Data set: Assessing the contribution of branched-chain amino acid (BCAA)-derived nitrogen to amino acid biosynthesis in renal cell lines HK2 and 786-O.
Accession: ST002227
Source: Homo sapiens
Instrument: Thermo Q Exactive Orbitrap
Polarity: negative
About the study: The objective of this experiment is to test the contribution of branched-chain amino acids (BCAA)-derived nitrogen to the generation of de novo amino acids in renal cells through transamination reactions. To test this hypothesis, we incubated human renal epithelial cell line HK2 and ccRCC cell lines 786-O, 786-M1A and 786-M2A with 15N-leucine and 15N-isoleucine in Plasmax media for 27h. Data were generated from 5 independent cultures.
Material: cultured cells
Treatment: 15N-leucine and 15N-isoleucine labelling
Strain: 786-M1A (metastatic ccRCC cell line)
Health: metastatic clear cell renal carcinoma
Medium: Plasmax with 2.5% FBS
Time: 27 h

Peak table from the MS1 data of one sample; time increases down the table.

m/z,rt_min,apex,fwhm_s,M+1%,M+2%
180.900,12.13,1.3e5,8,-,-
237.988,12.13,6.7e4,11,-,-
238.977,12.15,1.5e5,10,-,-
356.999,12.15,1.5e5,13,-,-
326.988,12.15,8.3e4,14,-,-
122.024,12.15,7.3e4,6,-,-
319.036,12.15,7.1e4,11,-,-
259.022,12.17,3.1e5,24,-,-
534.804,12.17,2.1e5,32,-,-
78.956,12.17,1.2e5,5,-,-
216.916,12.17,8.5e4,9,-,-
194.960,12.17,7.8e4,19,-,-
610.799,12.19,5.0e5,25,-,-
308.057,12.19,2.0e5,19,-,-
176.959,12.19,1.2e5,6,-,-
194.914,12.19,1.2e5,9,-,-
212.889,12.19,7.5e4,9,-,-
198.917,12.22,5.4e5,32,-,-
180.951,12.22,4.7e5,42,-,-
178.940,12.22,4.3e5,25,-,-
194.953,12.22,2.7e5,20,-,-
255.912,12.22,2.6e5,18,-,-
136.949,12.22,2.1e5,49,-,-
352.890,12.22,1.7e5,32,-,-
194.973,12.22,1.6e5,8,-,-
474.812,12.22,1.6e5,15,-,-
194.958,12.22,1.6e5,16,-,-
454.838,12.22,1.4e5,15,-,-
296.869,12.22,1.4e5,10,-,-
624.801,12.22,1.1e5,6,-,-
189.051,12.22,9.8e4,9,-,-
132.946,12.22,7.7e4,8,-,-
316.876,12.22,7.2e4,10,-,-
428.846,12.24,1.4e5,8,-,-
276.895,12.24,1.2e5,19,-,-
201.975,12.24,8.5e4,19,-,-
156.936,12.24,7.6e4,28,-,-
445.053,12.26,5.4e5,11,17,-
297.047,12.26,1.6e5,261,-,-
706.812,12.26,1.4e5,13,-,-
113.061,12.26,1.1e5,8,-,-
220.899,12.26,9.7e4,22,-,-
137.940,12.26,8.1e4,9,-,-
572.789,12.26,7.9e4,8,-,-
394.846,12.28,4.6e5,19,8,-
232.893,12.28,2.4e5,39,-,-
356.861,12.28,1.6e5,15,-,-
632.780,12.28,1.5e5,25,-,-
93.019,12.28,1.1e5,6,-,-
436.827,12.28,9.8e4,13,-,-
526.823,12.28,9.5e4,14,-,-
392.904,12.28,8.2e4,10,-,-
427.018,12.30,3.6e5,32,-,-
194.955,12.30,3.6e5,28,-,-
234.913,12.30,3.0e5,36,-,-
175.946,12.30,2.9e5,19,-,-
256.910,12.30,1.5e5,18,-,-
194.920,12.30,1.5e5,26,-,-
586.853,12.30,1.2e5,15,-,-
374.846,12.30,1.2e5,18,-,-
392.857,12.30,1.1e5,13,-,-
315.879,12.30,1.1e5,10,-,-
272.923,12.30,9.4e4,19,-,-
196.928,12.30,9.0e4,53,-,-
140.976,12.30,7.9e4,11,-,-
142.051,12.30,7.7e4,14,-,-
218.932,12.30,6.3e4,18,-,-
510.858,12.32,5.0e5,34,-,-
488.877,12.32,4.2e5,23,-,-
176.943,12.32,2.6e5,26,-,-
608.836,12.32,2.5e5,29,-,-
454.812,12.32,1.1e5,10,-,-
214.882,12.32,1.0e5,10,-,-
363.124,12.32,8.6e4,33,-,-
103.003,12.32,7.7e4,20,-,-
194.917,12.34,1.7e5,30,-,-
535.036,12.34,1.5e5,10,-,-
330.870,12.34,1.4e5,38,-,-
144.111,12.34,1.3e5,29,-,-
523.997,12.34,1.2e5,22,-,-
256.917,12.34,9.6e4,10,-,-
266.958,12.34,8.9e4,9,-,-
176.911,12.34,8.2e4,30,-,-
415.845,12.34,7.4e4,8,-,-
729.774,12.34,7.2e4,10,-,-
266.967,12.36,5.5e5,18,-,-
332.890,12.36,1.1e5,13,-,-
130.087,12.36,8.3e4,8,-,-
668.814,12.36,7.9e4,9,-,-
176.960,12.36,7.6e4,16,-,-
211.133,12.38,7.2e4,8,-,-
176.928,12.41,2.0e5,25,-,-
92.021,12.41,1.8e5,258,-,-
728.794,12.41,1.5e5,38,-,-
364.944,12.41,8.9e4,13,-,-
646.782,12.41,8.5e4,10,-,-
196.904,12.41,8.4e4,6,-,-
196.885,12.41,8.1e4,24,-,-
232.902,12.41,5.8e4,28,-,-
187.900,12.41,5.4e4,34,-,-
185.902,12.43,1.6e5,35,-,-
338.988,12.43,1.3e5,14,-,-
241.011,12.43,7.9e4,13,-,-
96.979,12.45,4.3e5,13,-,-
402.994,12.45,3.8e5,9,-,-
587.029,12.45,2.3e5,9,29,-
289.033,12.45,1.6e5,11,-,-
685.007,12.45,1.5e5,11,46,-
663.024,12.45,7.8e4,8,-,-
96.950,12.45,6.3e4,33,-,-
358.887,12.45,6.1e4,14,-,-
403.991,12.45,5.3e4,8,-,-
265.147,12.47,1.1e5,65,-,-
88.048,12.47,1.1e5,6,-,-
631.799,12.47,6.4e4,29,-,-
214.071,12.47,5.8e4,25,-,-
140.986,12.47,5.7e4,16,-,-
282.020,12.49,3.9e5,11,26,-
175.036,12.49,3.8e5,11,-,-
132.030,12.49,2.9e5,10,-,-
432.856,12.49,1.8e5,38,-,-
98.964,12.49,1.5e5,39,-,-
135.945,12.49,1.4e5,19,-,-
176.033,12.49,1.3e5,8,-,-
176.929,12.49,1.1e5,14,-,-
194.976,12.49,9.6e4,10,-,-
273.013,12.49,8.8e4,8,-,-
133.027,12.49,8.4e4,10,-,-
105.055,12.49,6.6e4,28,-,-
387.010,12.49,6.1e4,9,-,-
99.081,12.49,5.5e4,10,-,-
156.012,12.51,2.1e5,410,-,-
80.965,12.51,2.1e5,40,-,-
112.040,12.51,9.1e4,298,-,-
78.956,12.51,8.9e4,15,-,-
654.761,12.51,7.4e4,21,-,-
121.029,12.53,7.0e5,14,-,-
125.900,12.53,2.3e5,31,-,-
95.976,12.53,9.7e4,44,-,-
679.806,12.53,6.2e4,6,-,-
167.057,12.53,5.4e4,8,-,-
294.871,12.55,1.8e5,53,-,-
289.115,12.55,9.5e4,11,-,-
92.025,12.55,9.3e4,15,-,-
680.787,12.55,9.2e4,9,-,-
84.009,12.57,7.6e5,62,-,-
630.818,12.57,2.6e5,50,-,-
115.040,12.57,2.5e5,223,-,-
87.009,12.57,1.5e5,54,-,-
219.164,12.57,1.0e5,398,-,-
110.976,12.57,8.2e4,46,-,-
593.801,12.57,7.1e4,6,-,-
582.810,12.59,7.2e4,8,-,-
118.998,12.59,6.2e4,8,-,-
668.764,12.59,6.1e4,6,-,-
199.133,12.59,6.0e4,6,-,-
156.005,12.59,5.8e4,10,-,-
193.024,12.59,5.3e4,10,-,-
129.092,12.61,6.3e5,26,-,-
168.981,12.61,5.4e5,13,-,-
532.841,12.61,3.4e5,55,-,-
97.959,12.61,1.3e5,29,-,-
149.009,12.61,1.2e5,14,-,-
221.149,12.61,9.7e4,13,-,-
112.015,12.61,6.3e4,9,-,-
253.923,12.61,5.0e4,14,-,-
107.050,12.64,1.4e5,325,-,-
219.186,12.64,8.7e4,53,-,-
382.550,12.64,7.8e4,5,-,-
196.941,12.64,7.2e4,24,-,-
309.101,12.64,6.9e4,13,-,-
98.956,12.66,6.8e5,36,-,-
536.068,12.66,2.4e5,10,-,-
176.943,12.66,1.3e5,9,-,-
271.999,12.66,1.0e5,8,-,-
403.555,12.66,7.3e4,8,70,-
642.789,12.66,6.1e4,20,-,-
193.953,12.66,5.2e4,6,-,-
157.087,12.68,1.5e5,422,-,-
157.050,12.68,6.8e4,24,-,-
434.804,12.68,5.0e4,18,-,-
105.936,12.70,6.0e5,15,-,-
145.050,12.70,7.6e4,43,-,-
200.943,12.70,6.7e4,11,-,-
88.004,12.70,5.5e4,28,-,-
423.161,12.70,4.9e4,30,-,-
103.999,12.72,5.9e5,43,-,-
196.885,12.72,1.9e5,13,-,-
196.932,12.72,1.8e5,38,-,-
425.080,12.72,1.3e5,11,-,-
249.170,12.72,1.0e5,69,-,-
319.043,12.72,8.6e4,11,-,-
130.095,12.72,7.4e4,45,-,-
224.762,12.72,4.8e4,25,-,-
138.019,12.74,5.4e5,71,-,-
125.900,12.74,2.4e5,13,-,-
158.944,12.74,2.3e5,166,-,-
554.823,12.74,1.7e5,31,-,-
134.894,12.74,1.4e5,6,-,-
127.897,12.74,1.2e5,97,-,-
176.889,12.74,1.2e5,50,-,-
153.071,12.74,1.0e5,44,-,-
194.082,12.74,9.7e4,114,-,-
548.805,12.74,9.0e4,14,-,-
296.819,12.74,8.7e4,26,-,-
139.975,12.74,4.8e4,9,-,-
434.864,12.76,2.8e5,59,-,-
356.999,12.76,2.2e5,11,-,-
176.943,12.76,1.0e5,13,-,-
222.764,12.76,5.9e4,21,-,-
259.022,12.78,6.5e5,13,11,-
652.800,12.78,1.4e5,39,-,-
276.085,12.78,1.2e5,9,-,-
94.993,12.78,9.4e4,24,-,-
171.102,12.78,9.0e4,49,-,-
124.122,12.78,8.0e4,15,-,-
94.030,12.78,7.9e4,33,-,-
611.144,12.78,6.0e4,25,-,-
198.893,12.80,5.1e5,46,7,-
275.088,12.80,2.5e5,9,12,-
179.884,12.80,2.2e5,55,-,-
194.927,12.80,1.3e5,20,-,-
356.989,12.80,8.0e4,10,-,-
450.828,12.80,5.7e4,19,-,-
219.140,12.80,5.4e4,19,-,-
96.980,12.82,1.3e5,11,-,-
303.083,12.82,7.4e4,10,-,-
191.128,12.82,5.5e4,15,-,-
196.904,12.84,1.3e5,28,-,-
116.035,12.84,1.1e5,292,-,-
742.067,12.84,9.0e4,11,-,-
182.996,12.84,5.7e4,5,-,-
570.787,12.84,5.5e4,15,-,-
196.923,12.84,4.9e4,15,-,-
84.009,12.87,7.5e5,21,-,-
456.846,12.87,1.3e5,35,-,-
158.009,12.87,7.6e4,20,-,-
574.796,12.87,6.8e4,16,-,-
354.838,12.89,3.9e5,38,19,-
336.887,12.89,2.4e5,72,-,-
674.781,12.89,8.5e4,21,-,-
478.827,12.89,5.3e4,20,-,-
103.999,12.91,6.0e5,13,-,-
93.019,12.91,1.3e5,73,-,-
125.900,12.93,1.8e5,6,-,-
238.910,12.93,1.6e5,93,-,-
192.919,12.93,1.5e5,210,-,-
196.902,12.93,1.3e5,26,-,-
576.804,12.93,1.1e5,26,-,-
180.882,12.93,6.4e4,26,-,-
214.832,12.95,8.4e4,52,-,-
254.875,12.95,7.5e4,62,-,-
137.035,12.95,5.5e4,24,-,-
402.994,12.97,4.3e5,23,-,-
289.067,12.97,1.4e5,9,-,-
387.045,12.97,6.2e4,8,-,-
180.981,12.97,5.1e4,29,-,-
403.991,12.99,9.7e4,13,-,-
223.028,12.99,7.1e4,24,-,-
414.805,12.99,5.9e4,24,-,-
338.066,12.99,5.5e4,9,-,-
85.029,13.01,2.9e5,97,-,-
186.964,13.01,1.3e5,31,-,-
236.023,13.01,1.1e5,10,-,-
196.887,13.01,1.0e5,19,-,-
228.921,13.01,9.8e4,28,-,-
129.019,13.03,5.8e5,5,-,-
88.988,13.03,3.3e5,29,-,-
284.910,13.03,2.4e5,19,8,-
200.986,13.03,1.1e5,52,-,-
114.936,13.03,7.6e4,13,-,-
116.934,13.03,5.1e4,40,-,-
170.996,13.05,4.8e5,84,-,-
282.962,13.05,4.5e5,18,-,-
744.084,13.05,3.2e5,11,39,12
149.060,13.05,7.7e4,14,-,-
334.839,13.05,6.9e4,30,-,-
176.943,13.05,6.8e4,6,-,-
281.248,13.05,6.3e4,19,-,-
179.019,13.05,5.4e4,10,-,-
371.538,13.08,6.5e5,10,36,-
274.056,13.08,1.8e5,10,-,-
480.981,13.08,1.1e5,16,-,-
370.978,13.08,5.6e4,10,-,-
342.929,13.08,5.0e4,28,-,-
209.030,13.10,1.8e5,29,-,-
172.142,13.10,7.2e4,8,-,-
275.088,13.10,7.0e4,10,-,-
346.055,13.10,4.9e4,26,-,-
123.902,13.12,6.3e5,20,-,-
85.029,13.12,4.2e5,23,-,-
282.953,13.12,3.6e5,13,-,-
125.900,13.12,2.3e5,16,-,-
254.903,13.12,1.9e5,11,-,-
272.914,13.12,9.1e4,8,-,-
216.919,13.12,6.5e4,15,-,-
350.891,13.12,6.0e4,8,-,-
176.895,13.12,5.4e4,11,-,-
154.965,13.14,6.9e5,65,-,-
174.937,13.14,3.1e5,11,-,-
275.871,13.14,2.4e5,30,10,-
196.885,13.14,1.8e5,19,-,-
194.927,13.14,1.7e5,8,-,-
588.074,13.14,1.4e5,11,29,-
270.925,13.14,8.1e4,13,-,-
330.892,13.14,5.0e4,9,-,-
111.009,13.16,5.5e5,20,-,-
76.970,13.16,1.9e5,55,-,-
252.914,13.16,1.1e5,11,-,-
118.942,13.16,1.0e5,28,-,-
348.902,13.16,9.9e4,15,-,-
276.869,13.16,9.0e4,21,-,-
262.962,13.16,6.7e4,16,-,-
176.926,13.16,5.6e4,10,-,-
367.018,13.18,3.9e5,11,-,-
264.942,13.18,3.5e5,8,-,-
528.954,13.18,2.8e5,43,-,-
611.144,13.18,1.9e5,13,-,-
612.142,13.18,1.4e5,10,36,-
368.014,13.18,1.3e5,8,-,-
180.066,13.18,6.2e4,28,-,-
306.908,13.18,5.5e4,16,-,-
266.900,13.20,3.7e5,10,10,-
264.952,13.20,2.6e5,10,-,-
324.918,13.20,2.5e5,11,-,-
80.965,13.20,1.8e5,24,-,-
334.957,13.20,1.5e5,8,-,-
305.068,13.20,1.4e5,11,39,-
352.968,13.20,1.2e5,11,-,-
527.973,13.20,9.8e4,9,-,-
261.072,13.20,9.0e4,13,-,-
545.967,13.20,8.3e4,28,47,-
603.965,13.20,8.0e4,28,-,-
148.964,13.20,7.0e4,8,-,-
263.475,13.22,2.2e5,37,51,-
96.977,13.22,1.9e5,15,-,-
226.941,13.22,1.2e5,14,-,-
625.946,13.22,8.7e4,25,-,-
254.991,13.22,7.8e4,8,-,-
244.952,13.24,3.3e5,13,-,-
322.929,13.24,1.8e5,11,-,-
185.154,13.24,1.2e5,303,-,-
340.940,13.24,6.3e4,19,-,-
527.955,13.26,5.9e5,39,-,-
103.999,13.26,5.6e5,8,-,-
247.057,13.26,2.5e5,13,-,-
507.989,13.26,2.4e5,34,27,-
276.072,13.26,9.7e4,10,-,-
430.826,13.26,9.0e4,31,44,-
229.046,13.26,7.7e4,9,-,-
248.054,13.26,7.6e4,10,-,-
156.936,13.26,5.2e4,11,-,-
352.849,13.28,4.1e5,33,23,11
196.904,13.28,1.0e5,9,-,-
543.935,13.28,7.0e4,30,-,-
309.101,13.28,6.6e4,19,-,-
400.906,13.28,5.7e4,10,-,-
125.900,13.31,1.8e5,6,-,-
94.993,13.31,1.5e5,34,-,-
408.878,13.31,5.5e4,13,-,-
123.902,13.33,5.4e5,5,-,-
252.924,13.33,4.4e5,31,-,-
312.891,13.33,1.7e5,21,-,-
96.984,13.33,5.6e4,10,-,-
253.923,13.33,5.6e4,29,-,-
348.912,13.33,4.9e4,21,-,-
105.936,13.35,6.0e5,20,-,-
274.056,13.35,2.1e5,10,-,-
330.901,13.35,1.8e5,18,-,-
529.955,13.35,1.6e5,44,28,-
264.474,13.35,6.1e4,30,-,-
275.053,13.35,5.5e4,10,-,-
374.834,13.35,5.1e4,24,-,-
402.010,13.37,1.2e5,23,-,-
390.868,13.37,5.5e4,13,-,-
273.001,13.37,5.1e4,10,-,-
428.836,13.37,5.0e4,15,-,-
84.009,13.39,7.5e5,26,-,-
125.900,13.39,1.6e5,9,-,-
335.101,13.39,6.2e4,35,-,-
96.009,13.41,2.7e5,432,-,-
76.970,13.41,1.9e5,10,-,-
358.869,13.41,9.5e4,64,-,-
340.930,13.41,6.6e4,13,-,-
96.977,13.43,1.9e5,16,-,-
98.967,13.43,1.3e5,88,-,-
351.860,13.43,6.6e4,58,-,-
94.993,13.45,1.6e5,6,-,-
290.967,13.45,9.2e4,10,-,-
87.009,13.47,1.9e5,8,-,-
144.111,13.47,1.3e5,294,-,-
198.954,13.47,8.4e4,274,-,-
176.895,13.47,5.5e4,8,-,-
354.061,13.47,5.4e4,6,-,-
147.030,13.50,1.8e5,23,-,-
262.056,13.50,1.3e5,14,-,-
190.990,13.50,1.1e5,9,-,-
219.186,13.50,7.4e4,28,-,-
189.040,13.50,5.8e4,16,-,-
191.003,13.50,5.0e4,5,-,-
